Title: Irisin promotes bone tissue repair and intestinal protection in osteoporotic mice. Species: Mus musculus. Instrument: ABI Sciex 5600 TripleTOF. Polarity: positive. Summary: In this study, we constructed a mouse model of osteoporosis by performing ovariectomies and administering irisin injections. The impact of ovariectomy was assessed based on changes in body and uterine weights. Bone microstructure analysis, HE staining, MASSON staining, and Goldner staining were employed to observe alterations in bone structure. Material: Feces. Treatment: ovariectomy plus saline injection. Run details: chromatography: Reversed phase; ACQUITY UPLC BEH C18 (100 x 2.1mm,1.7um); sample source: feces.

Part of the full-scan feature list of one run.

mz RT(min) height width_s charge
354.2254 3.52 1.6e6 7 2
353.2477 3.52 1.3e6 5 -
724.4692 3.52 9.5e5 6 -
222.1126 3.53 3.8e6 5 1
284.1494 3.53 2.0e6 8 -
260.0955 3.53 1.7e6 5 -
156.0767 3.53 1.4e6 8 -
306.2638 3.53 1.1e6 5 -
309.2062 3.54 6.7e6 18 1
219.1541 3.54 3.0e6 6 2
363.2381 3.54 2.5e6 7 -
110.0715 3.54 1.4e6 5 -
228.1594 3.55 7.4e6 7 2
455.3118 3.55 3.2e6 6 1
265.1435 3.55 3.2e6 5 -
346.2589 3.55 3.1e6 5 1
190.0862 3.55 1.3e6 7 -
415.3170 3.56 3.5e6 8 1
166.1226 3.56 2.0e6 8 -
376.2378 3.56 1.6e6 7 2
299.0915 3.58 6.2e6 5 1
292.2271 3.58 3.1e6 7 1
330.1547 3.58 1.2e6 9 -
278.1752 3.58 1.1e6 6 -
221.2012 3.59 1.3e6 9 -
234.1489 3.60 3.5e6 6 1
263.1279 3.60 2.5e6 6 -
241.1799 3.60 1.4e6 11 -
496.3035 3.61 6.4e6 9 1
435.2855 3.61 1.9e6 15 -
329.2115 3.61 1.8e6 4 -
317.1497 3.61 1.6e6 10 -
398.2519 3.61 1.5e6 9 2
150.0913 3.61 1.5e6 7 -
206.0812 3.61 1.4e6 5 -
621.2915 3.61 1.1e6 10 1
532.2686 3.61 1.0e6 6 -
417.3324 3.62 5.0e6 4 1
347.2430 3.62 3.9e6 13 -
299.1278 3.62 1.1e6 4 -
